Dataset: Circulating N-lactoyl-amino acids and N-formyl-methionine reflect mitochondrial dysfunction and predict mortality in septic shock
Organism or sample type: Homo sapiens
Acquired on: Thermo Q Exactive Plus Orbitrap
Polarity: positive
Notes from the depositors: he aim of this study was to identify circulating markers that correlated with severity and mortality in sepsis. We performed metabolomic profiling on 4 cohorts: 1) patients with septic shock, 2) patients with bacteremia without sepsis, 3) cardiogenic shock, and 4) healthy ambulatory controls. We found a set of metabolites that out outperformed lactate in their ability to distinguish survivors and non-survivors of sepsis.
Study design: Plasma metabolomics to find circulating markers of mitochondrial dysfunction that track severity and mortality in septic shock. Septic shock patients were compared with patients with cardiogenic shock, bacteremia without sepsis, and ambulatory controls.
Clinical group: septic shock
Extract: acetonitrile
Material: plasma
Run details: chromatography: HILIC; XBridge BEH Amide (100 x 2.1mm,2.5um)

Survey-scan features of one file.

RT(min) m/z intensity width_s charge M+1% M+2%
4.56 85.028 4.1e5 5 - - -
4.56 246.095 3.8e5 5 - - -
4.56 148.043 3.7e5 6 - - -
4.56 200.128 3.1e5 7 - - -
4.56 144.066 2.8e5 12 - - -
4.56 102.037 2.1e5 7 - - -
4.56 508.138 1.9e5 8 - - -
4.56 87.026 1.7e5 7 - - -
4.56 151.058 1.4e5 5 - - -
4.56 189.123 1.4e5 7 - - -
4.56 243.139 1.3e5 6 - - -
4.56 240.120 1.2e5 6 - - -
4.56 247.079 1.1e5 4 - - -
4.56 220.151 8.6e4 6 - - -
4.56 151.055 6.6e4 6 - - -
4.56 157.061 5.7e4 6 - - -
4.56 264.034 3.1e4 6 - - -
4.58 228.117 3.3e5 6 - - -
4.58 195.113 1.7e5 6 - - -
4.58 163.053 1.2e5 11 - - -
4.58 302.196 1.1e5 6 - - -
4.58 457.161 7.0e4 5 - - -
4.58 147.076 4.8e4 7 - - -
4.58 74.023 3.3e4 11 - - -
4.60 254.138 8.1e5 5 - - -
4.60 440.006 4.2e5 10 - - -
4.60 211.071 1.0e5 15 - - -
4.60 455.980 9.3e4 8 - - -
4.60 199.001 5.6e4 42 - - -
4.60 106.114 4.7e4 5 - - -
4.62 561.072 5.9e5 8 1 33 33
4.62 519.088 5.8e5 8 1 24 17
4.62 224.115 4.7e5 7 - - -
4.62 390.009 4.1e5 10 - - -
4.62 125.004 3.6e5 7 - - -
4.62 364.252 3.3e5 5 - - -
4.62 898.149 3.2e5 6 1 44 -
4.62 598.210 3.1e5 5 - - -
4.62 338.236 3.0e5 6 - - -
4.62 126.012 2.8e5 7 - - -
4.62 258.024 2.8e5 6 - - -
4.62 227.005 2.8e5 6 - - -
4.62 433.999 2.3e5 10 - - -
4.62 532.093 2.1e5 7 2 52 -
4.62 184.528 2.0e5 8 - - -
4.62 167.027 2.0e5 7 - - -
4.62 491.114 1.9e5 5 - - -
4.62 156.022 1.7e5 7 - - -
4.62 772.156 1.6e5 5 2 89 -
4.62 920.130 1.5e5 8 - - -
4.62 368.048 1.1e5 7 - - -
4.62 120.281 1.0e5 5 - - -
4.62 85.088 1.0e5 8 - - -
4.62 577.045 9.4e4 7 - - -
4.62 198.525 8.5e4 6 - - -
4.62 156.011 8.2e4 5 - - -
4.62 609.057 7.9e4 11 - - -
4.62 112.021 7.1e4 5 - - -
4.62 485.122 7.0e4 5 - - -
4.62 352.053 6.9e4 7 - - -
4.64 743.176 6.5e5 5 2 62 -
4.64 260.149 4.1e5 6 - - -
4.64 503.615 4.0e5 7 1 27 -
4.64 324.058 2.2e5 8 - - -
4.64 361.233 2.1e5 6 - - -
4.64 273.121 2.0e5 4 - - -
4.64 732.184 2.0e5 5 2 86 -
4.64 533.091 1.5e5 7 - - -
4.64 183.033 1.4e5 5 - - -
4.64 299.136 1.2e5 4 - - -
4.64 624.226 1.1e5 5 - - -
4.64 386.116 1.1e5 12 - - -
4.64 511.101 1.1e5 7 - - -
4.64 182.025 9.5e4 7 - - -
4.64 392.045 6.0e4 10 - - -
4.64 213.159 3.4e4 19 - - -
4.66 328.139 8.4e5 8 1 14 -
4.66 334.159 6.2e5 6 - - -
4.66 156.042 4.5e5 7 - - -
4.66 182.058 3.0e5 6 - - -
4.66 275.196 2.8e5 6 - - -
4.66 262.178 2.2e5 5 - - -
4.66 249.181 2.0e5 5 - - -
4.66 236.162 1.0e5 5 - - -
4.66 86.098 5.1e4 10 - - -
4.68 104.103 3.0e5 13 - - -
4.68 356.141 3.0e5 9 - - -
4.68 605.624 2.7e5 7 2 57 -
4.68 194.045 8.2e4 12 - - -
4.68 366.094 7.4e4 16 - - -
4.68 279.159 6.5e4 11 - - -
4.68 82.065 6.0e4 6 - - -
4.68 108.044 4.8e4 54 - - -
4.68 112.076 4.7e4 30 - - -
4.70 350.121 5.3e5 9 1 18 -
4.70 726.071 9.8e4 5 - - -
4.70 97.040 8.9e4 95 - - -
4.70 623.045 7.6e4 4 - - -
4.70 118.106 6.6e4 6 - - -
4.72 119.084 4.6e5 6 - - -
4.72 708.134 4.1e5 6 1 22 -
4.72 177.134 3.3e5 6 - - -
4.72 129.102 2.8e5 7 - - -
4.72 203.150 1.9e5 6 - - -
4.72 913.155 8.2e4 4 - - -
4.72 490.990 7.5e4 7 - - -
4.74 244.079 8.2e5 12 1 8 -
4.74 104.103 4.9e5 7 - - -
4.74 293.056 4.4e5 7 - - -
4.74 178.086 4.2e5 7 - - -
4.74 433.031 3.9e5 8 - - -
4.74 94.065 3.6e5 5 - - -
4.74 168.102 3.1e5 8 - - -
4.74 200.128 2.6e5 9 - - -
4.74 307.026 2.4e5 9 - - -
4.74 271.074 1.8e5 8 - - -
4.74 243.984 1.7e5 8 - - -
4.74 799.109 1.6e5 6 - - -
4.74 375.140 1.3e5 7 - - -
4.74 188.139 1.2e5 5 - - -
4.74 408.098 1.1e5 7 - - -
4.74 116.107 1.0e5 44 - - -
4.74 449.005 9.5e4 7 - - -
4.74 207.058 8.8e4 7 - - -
4.74 260.053 8.1e4 7 - - -
4.74 323.000 4.9e4 7 - - -
4.74 299.067 4.8e4 5 - - -
4.76 175.108 5.9e5 8 - - -
4.76 228.010 5.3e5 8 - - -
4.76 413.083 3.3e5 9 1 14 -
4.76 380.095 2.3e5 8 - - -
4.76 267.059 9.8e4 5 - - -
4.76 412.087 8.6e4 7 - - -
4.76 402.077 7.3e4 5 - - -
4.76 164.070 7.2e4 7 - - -
4.76 396.068 6.3e4 5 - - -
4.76 438.234 5.4e4 5 - - -
4.76 235.173 4.6e4 7 - - -
4.76 82.053 4.1e4 17 - - -
4.78 95.049 7.1e5 7 - - -
4.78 118.065 3.8e5 7 - - -
4.78 258.108 3.7e5 6 - - -
4.78 126.066 3.5e5 6 - - -
4.78 204.063 3.0e5 6 - - -
4.78 121.065 2.8e5 7 - - -
4.78 427.023 2.8e5 8 - - -
4.78 134.118 2.2e5 12 - - -
4.78 148.114 1.9e5 9 - - -
4.78 107.049 1.7e5 6 - - -
4.78 185.004 8.7e4 6 - - -
4.78 168.063 7.9e4 7 - - -
4.78 495.075 6.8e4 14 - - -
4.78 77.038 5.7e4 6 - - -
4.78 115.087 4.3e4 15 - - -
4.80 114.066 8.4e5 9 - - -
4.80 132.102 7.5e5 12 - - -
4.80 226.045 3.5e5 7 1 16 -
4.80 183.078 2.5e5 7 - - -
4.80 286.128 2.2e5 6 - - -
4.80 201.160 1.9e5 7 - - -
4.80 387.150 1.7e5 6 - - -
4.80 349.073 1.6e5 11 - - -
4.80 103.054 1.5e5 9 - - -
4.80 348.068 1.3e5 9 - - -
4.80 137.060 1.1e5 6 - - -
4.80 241.154 1.1e5 5 - - -
4.80 550.194 1.1e5 6 - - -
4.80 429.057 9.9e4 6 - - -
4.80 197.103 9.7e4 6 - - -
4.80 843.073 9.3e4 5 - - -
4.80 383.057 9.0e4 6 - - -
4.80 168.044 8.9e4 6 - - -
4.80 579.151 7.4e4 6 - - -
4.80 150.055 7.2e4 8 - - -
4.80 565.261 7.1e4 5 - - -
4.80 190.026 6.3e4 5 - - -
4.80 472.296 5.7e4 5 - - -
4.80 216.027 5.6e4 7 - - -
4.80 205.086 5.5e4 11 - - -
4.80 306.030 5.1e4 8 - - -
4.80 172.083 4.9e4 5 - - -
4.80 392.287 4.3e4 12 - - -
4.80 434.034 3.4e4 6 - - -
4.82 122.081 7.9e5 11 - - -
4.82 196.023 5.6e5 17 - - -
4.82 139.052 5.4e5 5 - - -
4.82 372.066 5.0e5 5 - - -
4.82 407.075 4.5e5 8 - - -
4.82 390.105 4.5e5 7 - - -
4.82 245.948 3.2e5 5 - - -
4.82 408.073 3.1e5 11 1 17 -
4.82 291.105 2.7e5 7 - - -
4.82 246.095 2.2e5 6 - - -
4.82 144.009 1.8e5 5 - - -
4.82 347.095 1.7e5 8 - - -
4.82 577.087 1.6e5 5 - - -
4.82 223.966 1.5e5 6 - - -
4.82 134.060 1.3e5 8 - - -
4.82 268.090 1.3e5 6 - - -
4.82 219.098 1.1e5 6 - - -
